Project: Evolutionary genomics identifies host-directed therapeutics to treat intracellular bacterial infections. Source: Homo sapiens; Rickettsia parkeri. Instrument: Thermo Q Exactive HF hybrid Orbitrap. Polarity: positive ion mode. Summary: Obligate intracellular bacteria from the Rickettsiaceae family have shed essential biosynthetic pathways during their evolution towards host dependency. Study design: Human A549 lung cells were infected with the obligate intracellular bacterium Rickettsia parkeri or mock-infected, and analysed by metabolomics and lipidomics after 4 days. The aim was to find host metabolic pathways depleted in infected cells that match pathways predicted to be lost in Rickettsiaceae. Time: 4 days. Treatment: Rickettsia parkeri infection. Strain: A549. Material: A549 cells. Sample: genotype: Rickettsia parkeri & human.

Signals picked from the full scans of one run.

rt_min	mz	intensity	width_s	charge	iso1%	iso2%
10.36	93.074	1.2e6	19	-	-	-
10.39	823.762	5.2e5	7	-	-	-
10.41	74.096	1.0e6	3	-	-	-
10.41	125.986	5.0e5	1	-	-	-
10.41	214.144	2.3e5	3	-	-	-
10.41	100.076	2.1e6	5	-	-	-
10.41	88.076	8.1e5	4	-	-	-
10.41	444.032	3.6e5	20	-	-	-
10.41	823.929	3.2e5	10	-	-	-
10.41	362.985	2.5e5	4	-	-	-
10.42	358.030	9.0e5	4	-	-	-
10.43	828.089	4.7e5	8	-	-	-
10.43	124.059	3.7e5	57	-	-	-
10.43	143.997	9.1e5	12	-	-	-
10.43	425.044	5.0e5	23	-	-	-
10.43	218.984	3.8e5	11	-	-	-
10.43	594.993	2.3e5	16	-	-	-
10.44	95.049	1.2e6	2	-	-	-
10.44	84.960	1.1e6	15	-	-	-
10.44	185.023	4.0e5	8	-	-	-
10.44	709.935	2.9e5	8	-	-	-
10.46	827.922	3.0e5	8	3	138	-
10.46	74.096	9.6e5	9	-	-	-
10.46	827.755	2.3e5	4	1	83	-
10.48	100.076	2.0e6	4	-	-	-
10.48	88.076	8.1e5	2	-	-	-
10.50	828.423	3.3e5	11	-	-	-
10.50	64.016	4.1e5	46	-	-	-
10.50	710.220	2.4e5	3	-	-	-
10.51	74.060	5.5e5	85	-	-	-
10.53	100.076	2.3e6	4	-	-	-
10.56	606.920	7.5e5	42	-	-	-
10.58	93.074	1.1e6	10	-	-	-
10.59	100.076	2.1e6	4	-	-	-
10.60	95.049	1.5e6	4	-	-	-
10.62	95.049	1.6e6	5	-	-	-
10.63	600.919	3.5e5	15	-	-	-
10.63	88.076	9.5e5	6	-	-	-
10.63	135.102	8.0e5	93	-	-	-
10.65	60.045	2.8e5	58	-	-	-
10.66	623.946	6.4e5	28	1	18	-
10.66	709.934	2.7e5	3	-	-	-
10.67	125.986	2.5e6	7	-	-	-
10.67	100.076	2.1e6	3	-	-	-
10.69	100.076	1.9e6	1	-	-	-
10.72	537.661	8.0e5	2	2	36	-
10.72	214.144	2.6e5	6	-	-	-
10.73	828.089	2.9e5	6	-	-	-
10.74	74.096	1.1e6	11	-	-	-
10.74	100.076	2.2e6	4	-	-	-
10.76	95.049	1.7e6	3	-	-	-
10.76	214.109	2.6e5	7	-	-	-
10.77	214.067	2.3e5	3	-	-	-
10.77	214.080	1.0e6	26	-	-	-
10.77	599.165	7.8e5	3	2	49	-
10.78	106.086	1.3e6	64	-	-	-
10.78	214.150	2.4e5	4	-	-	-
10.80	88.076	1.1e6	9	-	-	-
10.82	74.096	1.1e6	8	1	6	-
10.82	144.982	4.9e5	51	-	-	-
10.82	841.783	2.9e5	2	-	-	-
10.83	142.004	2.5e5	19	-	-	-
10.85	214.147	3.9e5	33	-	-	-
10.86	100.076	2.1e6	4	-	-	-
10.87	214.149	3.2e5	7	-	-	-
10.91	88.076	1.2e6	5	-	-	-
10.96	100.076	2.3e6	7	-	-	-
10.97	214.029	2.7e5	5	-	-	-
10.98	129.139	4.6e5	26	-	-	-
10.98	95.049	1.8e6	3	-	-	-
11.00	84.044	3.4e5	34	-	-	-
11.00	214.070	3.5e5	25	-	-	-
11.02	100.076	2.2e6	4	-	-	-
11.02	95.049	1.9e6	3	-	-	-
11.02	88.076	1.5e6	8	-	-	-
11.04	61.040	1.4e6	15	-	-	-
11.05	74.096	1.3e6	4	-	-	-
11.05	842.033	2.5e5	2	-	-	-
11.06	86.060	2.6e5	43	-	-	-
11.12	91.054	2.5e5	57	-	-	-
11.13	100.076	2.3e6	13	-	-	-
11.13	88.076	1.4e6	2	-	-	-
11.13	841.784	3.3e5	3	-	-	-
11.15	214.031	3.8e5	3	-	-	-
11.17	77.039	6.9e5	66	-	-	-
11.18	95.049	2.1e6	2	-	-	-
11.21	88.076	1.5e6	4	-	-	-
11.22	214.099	1.4e6	11	-	-	-
11.23	77.039	7.0e5	6	1	10	-
11.23	74.096	1.1e6	9	1	6	-
11.24	95.049	2.2e6	5	-	-	-
11.27	214.029	3.2e5	3	-	-	-
11.28	95.049	2.4e6	10	-	-	-
11.28	214.080	1.2e6	6	-	-	-
11.28	196.161	2.3e5	4	-	-	-
11.34	77.039	7.2e5	4	-	-	-
11.36	61.040	1.5e6	4	-	-	-
11.39	88.076	1.8e6	13	-	-	-
11.39	70.065	2.3e5	4	-	-	-
11.43	74.060	8.3e5	13	-	-	-
11.43	70.065	2.3e5	25	-	-	-
11.45	107.070	2.6e5	89	-	-	-
11.46	77.039	7.3e5	7	-	-	-
11.46	214.067	2.5e5	10	-	-	-
11.47	95.049	2.6e6	5	-	-	-
11.47	100.076	2.4e6	13	-	-	-
11.47	61.040	1.7e6	10	-	-	-
11.47	74.096	1.2e6	12	-	-	-
11.47	114.091	1.1e6	82	-	-	-
11.50	77.039	6.9e5	18	-	-	-
11.51	93.074	7.2e5	2	-	-	-
11.53	95.049	2.7e6	5	-	-	-
11.53	74.060	9.6e5	7	-	-	-
11.53	93.074	9.0e5	3	-	-	-
11.54	142.004	2.7e5	24	-	-	-
11.56	136.062	5.6e5	73	-	-	-
11.56	214.146	4.2e5	7	-	-	-
11.56	88.076	2.4e6	10	-	-	-
11.56	118.086	2.3e6	48	-	-	-
11.56	106.086	1.8e6	53	-	-	-
11.58	95.049	2.6e6	5	-	-	-
11.58	114.091	1.1e6	10	-	-	-
11.59	74.096	1.1e6	7	-	-	-
11.59	74.060	8.6e5	2	-	-	-
11.59	142.004	2.8e5	12	-	-	-
11.62	214.034	4.1e5	7	-	-	-
11.63	88.076	2.3e6	2	-	-	-
11.63	116.071	7.3e5	21	-	-	-
11.63	214.030	3.8e5	13	-	-	-
11.63	95.049	2.7e6	10	-	-	-
11.65	214.150	3.0e5	6	-	-	-
11.67	84.044	5.1e5	43	-	-	-
11.69	61.040	1.6e6	3	-	-	-
11.70	100.076	2.4e6	7	-	-	-
11.70	88.076	2.1e6	2	-	-	-
11.73	74.096	1.0e6	3	-	-	-
11.73	842.034	3.2e5	2	-	-	-
11.73	777.031	2.3e5	2	-	-	-
11.74	214.109	3.3e5	5	-	-	-
11.76	74.096	1.1e6	9	-	-	-
11.78	95.049	2.2e6	2	-	-	-
11.79	93.074	9.1e5	22	-	-	-
11.79	841.785	6.2e5	4	-	-	-
11.80	100.076	2.3e6	6	-	-	-
11.80	841.701	5.1e5	8	-	-	-
11.81	95.049	2.2e6	5	-	-	-
11.83	841.950	5.5e5	5	-	-	-
11.84	88.076	1.8e6	4	-	-	-
11.86	114.091	1.1e6	14	-	-	-
11.87	842.201	2.6e5	11	-	-	-
11.90	88.076	1.7e6	2	-	-	-
11.90	841.617	3.6e5	2	2	129	-
11.92	100.076	2.3e6	6	-	-	-
11.92	61.040	1.9e6	9	-	-	-
11.93	95.049	2.0e6	5	-	-	-
11.93	214.099	1.5e6	11	-	-	-
11.95	88.076	1.8e6	4	-	-	-
11.96	74.060	7.1e5	6	-	-	-
11.99	106.086	1.5e6	13	-	-	-
11.99	100.076	2.4e6	6	-	-	-
12.02	61.040	1.7e6	2	-	-	-
